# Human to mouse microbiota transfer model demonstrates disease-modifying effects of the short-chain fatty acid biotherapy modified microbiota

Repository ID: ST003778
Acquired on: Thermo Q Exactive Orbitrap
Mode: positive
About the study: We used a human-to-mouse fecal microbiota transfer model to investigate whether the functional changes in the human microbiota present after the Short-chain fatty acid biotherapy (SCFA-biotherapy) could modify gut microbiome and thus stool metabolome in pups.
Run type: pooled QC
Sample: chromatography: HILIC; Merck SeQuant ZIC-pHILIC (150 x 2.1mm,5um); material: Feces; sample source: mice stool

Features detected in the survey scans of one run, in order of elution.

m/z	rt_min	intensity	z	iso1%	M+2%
219.118	12.43	2.2e6	-	-	-
410.166	12.43	2.0e6	-	-	-
206.066	12.43	2.0e6	-	-	-
193.090	12.45	2.8e6	-	-	-
180.102	12.45	2.0e6	-	-	-
275.160	12.45	1.8e6	-	-	-
314.172	12.45	1.6e6	-	-	-
295.092	12.45	1.2e6	-	-	-
343.163	12.46	3.9e6	-	-	-
148.097	12.46	3.5e6	-	-	-
216.123	12.46	3.4e6	-	-	-
241.155	12.46	3.4e6	-	-	-
425.240	12.46	2.7e6	1	30	-
262.093	12.46	2.2e6	-	-	-
345.129	12.46	2.0e6	-	-	-
328.139	12.46	1.9e6	-	-	-
309.130	12.46	1.9e6	-	-	-
439.190	12.46	1.5e6	-	-	-
389.168	12.46	1.2e6	-	-	-
452.177	12.46	1.0e6	-	-	-
214.072	12.48	3.2e6	-	-	-
565.156	12.48	2.2e6	1	32	-
372.143	12.48	1.7e6	-	-	-
173.056	12.48	1.3e6	-	-	-
152.077	12.48	1.1e6	-	-	-
367.150	12.49	2.3e6	-	-	-
413.155	12.49	2.1e6	-	-	-
345.165	12.49	2.1e6	-	-	-
211.107	12.49	1.4e6	-	-	-
385.161	12.49	1.1e6	-	-	-
208.118	12.51	4.8e6	-	-	-
191.111	12.51	3.1e6	-	-	-
253.155	12.51	2.4e6	-	-	-
366.131	12.51	1.6e6	-	-	-
238.093	12.51	1.2e6	-	-	-
244.129	12.52	3.1e6	-	-	-
219.134	12.52	2.3e6	-	-	-
183.096	12.52	1.9e6	-	-	-
222.134	12.52	1.6e6	-	-	-
307.093	12.52	1.2e6	-	-	-
382.169	12.52	1.1e6	-	-	-
314.208	12.54	1.2e6	-	-	-
234.145	12.54	1.1e6	-	-	-
279.134	12.54	1.1e6	-	-	-
288.121	12.54	1.1e6	-	-	-
329.184	12.55	1.4e6	-	-	-
339.118	12.55	1.1e6	-	-	-
302.136	12.57	5.6e6	-	-	-
341.134	12.57	1.5e6	-	-	-
348.193	12.57	1.1e6	-	-	-
327.157	12.58	3.2e6	-	-	-
116.036	12.58	2.5e6	-	-	-
359.162	12.58	1.5e6	-	-	-
306.157	12.58	1.5e6	-	-	-
369.165	12.58	1.3e6	-	-	-
219.107	12.58	1.0e6	-	-	-
176.128	12.60	4.7e6	-	-	-
116.054	12.60	3.9e6	-	-	-
116.103	12.60	3.4e6	-	-	-
173.093	12.60	3.3e6	-	-	-
386.166	12.60	1.8e6	-	-	-
427.245	12.60	1.7e6	-	-	-
283.141	12.60	1.3e6	-	-	-
168.066	12.60	1.0e6	-	-	-
327.116	12.61	3.8e6	-	-	-
224.056	12.61	3.3e6	-	-	-
247.165	12.61	1.5e6	-	-	-
316.101	12.61	1.4e6	-	-	-
117.068	12.63	4.2e6	-	-	-
200.176	12.63	2.6e6	-	-	-
257.137	12.63	2.1e6	-	-	-
428.141	12.64	5.1e6	-	-	-
162.055	12.64	3.4e6	-	-	-
348.127	12.64	1.1e6	-	-	-
387.175	12.66	1.5e6	-	-	-
217.155	12.66	1.2e6	-	-	-
353.171	12.66	1.2e6	-	-	-
442.192	12.66	1.1e6	-	-	-
284.100	12.67	5.2e6	-	-	-
259.092	12.67	2.7e6	-	-	-
224.092	12.67	2.3e6	-	-	-
310.150	12.69	4.5e6	-	-	-
138.053	12.69	1.4e6	-	-	-
429.145	12.69	1.2e6	-	-	-
299.160	12.69	1.1e6	-	-	-
362.143	12.69	1.0e6	-	-	-
268.093	12.70	4.5e6	-	-	-
116.104	12.70	3.4e6	-	-	-
322.188	12.70	3.2e6	-	-	-
333.079	12.70	1.7e6	-	-	-
175.061	12.70	1.4e6	-	-	-
215.103	12.72	3.5e6	-	-	-
306.138	12.72	2.9e6	-	-	-
230.077	12.72	2.8e6	-	-	-
383.154	12.72	1.9e6	-	-	-
357.141	12.72	1.6e6	-	-	-
172.072	12.72	1.5e6	-	-	-
345.179	12.72	1.4e6	-	-	-
333.178	12.72	1.4e6	-	-	-
294.182	12.72	1.3e6	-	-	-
195.113	12.72	1.1e6	-	-	-
259.166	12.72	1.1e6	-	-	-
116.059	12.73	4.9e6	-	-	-
116.085	12.73	4.7e6	-	-	-
375.140	12.73	3.2e6	-	-	-
214.119	12.73	2.1e6	-	-	-
390.188	12.73	2.0e6	-	-	-
347.229	12.73	1.6e6	-	-	-
159.096	12.73	1.2e6	-	-	-
316.153	12.73	1.1e6	-	-	-
245.114	12.75	3.6e6	-	-	-
299.136	12.75	3.6e6	-	-	-
278.154	12.75	1.7e6	-	-	-
247.058	12.75	1.7e6	-	-	-
332.148	12.75	1.0e6	-	-	-
298.115	12.76	3.3e6	-	-	-
379.171	12.76	3.3e6	-	-	-
331.149	12.76	1.4e6	-	-	-
465.210	12.76	1.3e6	-	-	-
240.135	12.76	1.3e6	-	-	-
180.087	12.78	5.5e6	-	-	-
340.187	12.78	3.1e6	-	-	-
186.113	12.78	2.7e6	-	-	-
472.281	12.79	2.6e6	-	-	-
116.103	12.79	1.3e6	-	-	-
347.181	12.79	1.2e6	-	-	-
223.082	12.79	1.1e6	-	-	-
344.194	12.79	1.1e6	-	-	-
189.088	12.81	4.0e6	-	-	-
317.219	12.81	3.0e6	-	-	-
240.108	12.81	2.0e6	-	-	-
176.603	12.81	1.4e6	-	-	-
221.122	12.81	1.4e6	-	-	-
365.173	12.82	2.3e6	-	-	-
337.162	12.82	1.9e6	-	-	-
366.178	12.82	1.3e6	-	-	-
308.161	12.82	1.2e6	-	-	-
143.082	12.84	2.5e6	-	-	-
411.224	12.84	2.4e6	-	-	-
331.114	12.84	1.9e6	-	-	-
165.095	12.84	1.9e6	-	-	-
315.169	12.84	1.1e6	-	-	-
432.173	12.84	1.1e6	-	-	-
292.139	12.85	3.3e6	-	-	-
391.187	12.85	2.8e6	1	31	-
210.113	12.85	2.8e6	-	-	-
210.098	12.85	1.8e6	-	-	-
215.053	12.85	1.6e6	-	-	-
267.098	12.85	1.3e6	-	-	-
349.161	12.85	1.2e6	-	-	-
169.028	12.85	1.1e6	-	-	-
261.108	12.87	1.9e6	-	-	-
375.176	12.87	1.9e6	-	-	-
321.130	12.87	1.7e6	-	-	-
440.176	12.87	1.1e6	-	-	-
389.168	12.87	1.0e6	-	-	-
233.114	12.88	4.3e6	-	-	-
201.088	12.88	2.7e6	-	-	-
356.156	12.88	1.8e6	-	-	-
248.125	12.88	1.8e6	-	-	-
381.166	12.88	1.6e6	-	-	-
303.155	12.88	1.6e6	-	-	-
398.157	12.88	1.6e6	-	-	-
104.071	12.90	2.3e6	-	-	-
226.082	12.90	1.8e6	-	-	-
418.197	12.90	1.6e6	-	-	-
281.635	12.90	1.4e6	-	-	-
254.124	12.90	1.2e6	-	-	-
307.103	12.90	1.2e6	-	-	-
243.098	12.90	1.1e6	-	-	-
272.161	12.90	1.0e6	-	-	-
382.196	12.90	1.0e6	-	-	-
205.091	12.90	1.0e6	-	-	-
160.145	12.91	5.4e6	-	-	-
174.088	12.91	3.7e6	-	-	-
470.188	12.91	3.1e6	1	30	-
269.113	12.91	2.5e6	-	-	-
184.072	12.91	1.4e6	-	-	-
352.161	12.91	1.4e6	-	-	-
460.241	12.91	1.0e6	-	-	-
286.091	12.93	4.8e6	-	-	-
492.169	12.93	2.4e6	-	-	-
256.118	12.93	2.4e6	-	-	-
265.112	12.93	2.2e6	-	-	-
129.102	12.93	2.0e6	-	-	-
250.093	12.93	2.0e6	-	-	-
365.201	12.93	1.4e6	-	-	-
274.128	12.93	1.2e6	-	-	-
285.157	12.93	1.1e6	-	-	-
161.131	12.94	4.2e6	-	-	-
246.098	12.94	3.3e6	-	-	-
234.078	12.94	1.5e6	-	-	-
382.170	12.96	1.0e6	-	-	-
324.130	12.98	2.8e6	-	-	-
319.100	12.98	2.7e6	-	-	-
332.193	12.98	2.2e6	-	-	-
146.106	12.98	1.8e6	-	-	-
355.150	12.98	1.1e6	-	-	-
88.076	12.98	1.1e6	-	-	-
350.145	12.98	1.1e6	-	-	-
218.140	12.99	3.5e6	-	-	-
160.083	12.99	2.0e6	-	-	-
204.098	12.99	1.9e6	-	-	-
271.101	12.99	1.8e6	-	-	-
434.166	12.99	1.8e6	-	-	-
234.109	12.99	1.5e6	-	-	-
200.093	12.99	1.1e6	-	-	-
142.050	12.99	1.0e6	-	-	-
160.160	13.01	3.4e6	-	-	-
348.145	13.01	1.7e6	-	-	-
350.096	13.01	1.3e6	-	-	-
275.137	13.02	2.8e6	-	-	-
237.097	13.02	1.3e6	-	-	-
345.046	13.02	1.2e6	-	-	-
260.088	13.02	1.1e6	-	-	-
277.123	13.04	4.9e6	-	-	-
202.108	13.04	2.9e6	-	-	-
161.092	13.04	2.6e6	-	-	-
147.044	13.04	1.6e6	-	-	-
452.177	13.04	1.2e6	-	-	-
192.109	13.05	4.4e6	-	-	-
347.125	13.05	3.7e6	-	-	-
203.103	13.05	3.1e6	-	-	-
123.044	13.05	2.7e6	-	-	-
119.049	13.05	1.5e6	-	-	-
400.218	13.05	1.2e6	-	-	-
216.087	13.07	5.1e6	-	-	-
297.119	13.07	1.6e6	-	-	-
319.163	13.07	1.6e6	-	-	-
329.171	13.07	1.2e6	-	-	-
345.179	13.07	1.2e6	-	-	-
416.178	13.07	1.1e6	-	-	-
188.103	13.08	3.5e6	-	-	-
343.162	13.08	1.3e6	-	-	-
268.118	13.08	1.1e6	-	-	-
399.187	13.08	1.1e6	-	-	-
183.078	13.08	1.0e6	-	-	-
277.090	13.10	4.5e6	-	-	-
260.150	13.10	2.6e6	-	-	-
147.077	13.10	1.7e6	-	-	-
282.154	13.10	1.3e6	-	-	-
385.173	13.10	1.1e6	-	-	-
202.096	13.10	1.1e6	-	-	-
335.135	13.11	1.5e6	-	-	-
144.102	13.11	1.2e6	-	-	-
160.153	13.11	1.1e6	-	-	-
403.182	13.13	2.1e6	-	-	-
330.117	13.13	1.4e6	-	-	-
331.150	13.13	1.1e6	-	-	-
302.122	13.14	1.1e6	-	-	-
394.172	13.14	1.0e6	-	-	-
400.172	13.16	1.5e6	-	-	-
225.037	13.16	1.4e6	-	-	-
409.181	13.16	1.1e6	-	-	-
274.188	13.17	5.2e6	-	-	-
172.067	13.17	2.0e6	-	-	-
231.098	13.19	2.9e6	-	-	-
302.087	13.19	1.7e6	-	-	-
408.118	13.22	2.9e6	-	-	-
296.136	13.22	1.7e6	-	-	-
188.036	13.22	1.1e6	-	-	-
246.061	13.23	1.2e6	-	-	-
340.125	13.23	1.1e6	-	-	-
287.124	13.25	5.3e6	-	-	-
390.107	13.25	2.8e6	-	-	-
239.151	13.25	2.0e6	-	-	-
180.078	13.25	1.3e6	-	-	-
290.150	13.25	1.3e6	-	-	-
190.119	13.26	4.7e6	-	-	-
286.176	13.26	1.7e6	-	-	-
186.077	13.26	1.6e6	-	-	-
430.157	13.26	1.2e6	-	-	-
280.213	13.26	1.1e6	-	-	-
415.172	13.28	1.6e6	-	-	-
387.189	13.28	1.3e6	-	-	-
340.188	13.28	1.1e6	-	-	-
267.135	13.29	4.8e6	1	15	-
301.152	13.29	2.9e6	-	-	-
301.103	13.29	2.2e6	-	-	-
244.118	13.29	1.8e6	-	-	-
313.116	13.29	1.1e6	-	-	-
321.149	13.31	2.3e6	-	-	-
187.072	13.31	1.5e6	-	-	-
274.141	13.31	1.1e6	-	-	-
374.240	13.32	2.9e6	1	18	-
380.182	13.32	2.6e6	-	-	-
362.144	13.32	2.0e6	-	-	-
217.155	13.32	1.7e6	-	-	-
246.182	13.36	5.6e6	1	13	-
256.094	13.36	2.4e6	-	-	-
316.160	13.36	1.8e6	-	-	-
338.143	13.36	1.1e6	-	-	-
194.103	13.37	3.9e6	-	-	-
428.142	13.37	3.7e6	-	-	-
329.147	13.37	1.5e6	-	-	-
314.124	13.37	1.1e6	-	-	-
337.138	13.40	3.7e6	-	-	-
240.122	13.40	1.8e6	-	-	-
245.064	13.40	1.4e6	-	-	-
299.123	13.40	1.0e6	-	-	-
192.124	13.42	5.1e6	-	-	-
332.096	13.42	1.5e6	-	-	-
299.160	13.42	1.1e6	-	-	-
351.130	13.42	1.1e6	-	-	-
158.093	13.42	1.0e6	-	-	-
319.151	13.43	2.9e6	-	-	-
296.099	13.43	2.3e6	-	-	-
246.134	13.43	1.9e6	-	-	-
294.145	13.43	1.2e6	-	-	-
255.146	13.45	4.5e6	1	14	-
347.157	13.45	1.6e6	-	-	-
211.606	13.45	1.6e6	-	-	-
401.204	13.45	1.5e6	-	-	-
399.261	13.45	1.3e6	-	-	-
368.061	13.45	1.1e6	-	-	-
292.154	13.46	1.4e6	-	-	-
366.064	13.49	1.5e6	-	-	-
354.203	13.49	1.2e6	-	-	-
324.189	13.49	1.1e6	-	-	-
402.151	13.51	2.8e6	-	-	-
272.161	13.51	1.8e6	-	-	-
314.146	13.51	1.7e6	-	-	-
260.161	13.51	1.6e6	-	-	-
331.163	13.52	1.2e6	-	-	-
326.146	13.54	3.9e6	-	-	-
325.176	13.54	2.8e6	-	-	-
332.133	13.54	2.6e6	-	-	-
296.161	13.55	3.5e6	1	16	-
135.056	13.55	2.1e6	-	-	-
335.145	13.55	1.2e6	-	-	-
360.166	13.57	2.9e6	-	-	-
407.166	13.57	2.3e6	-	-	-
436.241	13.57	2.2e6	-	-	-
259.103	13.57	2.0e6	-	-	-
358.162	13.57	1.2e6	-	-	-
275.161	13.58	3.5e6	-	-	-
351.157	13.58	1.9e6	-	-	-
346.198	13.58	1.7e6	-	-	-
333.214	13.58	1.2e6	-	-	-
441.235	13.58	1.1e6	-	-	-
361.209	13.58	1.0e6	-	-	-
219.135	13.58	1.0e6	-	-	-
364.199	13.60	4.3e6	-	-	-
189.124	13.60	2.3e6	-	-	-
287.143	13.60	2.2e6	-	-	-
357.165	13.60	1.9e6	-	-	-
243.146	13.61	5.6e6	-	-	-
118.087	13.61	5.3e6	-	-	-
254.078	13.61	1.9e6	1	29	-
202.119	13.61	1.5e6	-	-	-
112.040	13.61	1.5e6	-	-	-
363.189	13.61	1.2e6	-	-	-
364.148	13.63	4.3e6	1	16	-
122.024	13.63	1.6e6	-	-	-
304.122	13.63	1.5e6	-	-	-
360.225	13.63	1.2e6	-	-	-
290.123	13.64	3.2e6	-	-	-
458.189	13.64	1.7e6	-	-	-
360.071	13.64	1.6e6	-	-	-
141.038	13.64	1.2e6	-	-	-
315.116	13.64	1.1e6	-	-	-
396.187	13.64	1.0e6	-	-	-
377.155	13.66	2.1e6	-	-	-
330.131	13.66	1.4e6	-	-	-
397.245	13.66	1.3e6	-	-	-
326.171	13.67	1.6e6	-	-	-
168.092	13.67	1.4e6	-	-	-
164.092	13.69	4.1e6	-	-	-
169.074	13.69	2.1e6	-	-	-
150.077	13.71	3.1e6	-	-	-
240.098	13.71	2.4e6	-	-	-
341.184	13.71	1.8e6	-	-	-
230.123	13.71	1.6e6	-	-	-
335.162	13.71	1.4e6	-	-	-
430.185	13.71	1.1e6	-	-	-
248.125	13.72	2.9e6	-	-	-
218.114	13.72	1.9e6	-	-	-
294.182	13.72	1.5e6	-	-	-
307.100	13.72	1.4e6	-	-	-
264.072	13.74	2.6e6	-	-	-
184.072	13.74	2.0e6	-	-	-
95.060	13.74	1.7e6	-	-	-
328.139	13.74	1.0e6	-	-	-
348.071	13.75	4.7e6	1	10	-
132.066	13.75	3.2e6	-	-	-
286.054	13.75	1.6e6	-	-	-
168.102	13.75	1.3e6	-	-	-
245.125	13.75	1.3e6	-	-	-
138.055	13.75	1.2e6	-	-	-
288.122	13.77	2.4e6	-	-	-
277.104	13.77	2.3e6	-	-	-
300.167	13.78	1.4e6	-	-	-
274.104	13.81	4.3e6	-	-	-
378.177	13.81	2.4e6	-	-	-
260.172	13.81	1.0e6	-	-	-
145.098	13.81	1.0e6	-	-	-
187.108	13.84	2.3e6	-	-	-
351.228	13.86	1.6e6	-	-	-
412.182	13.86	1.2e6	-	-	-
304.139	13.86	1.2e6	-	-	-
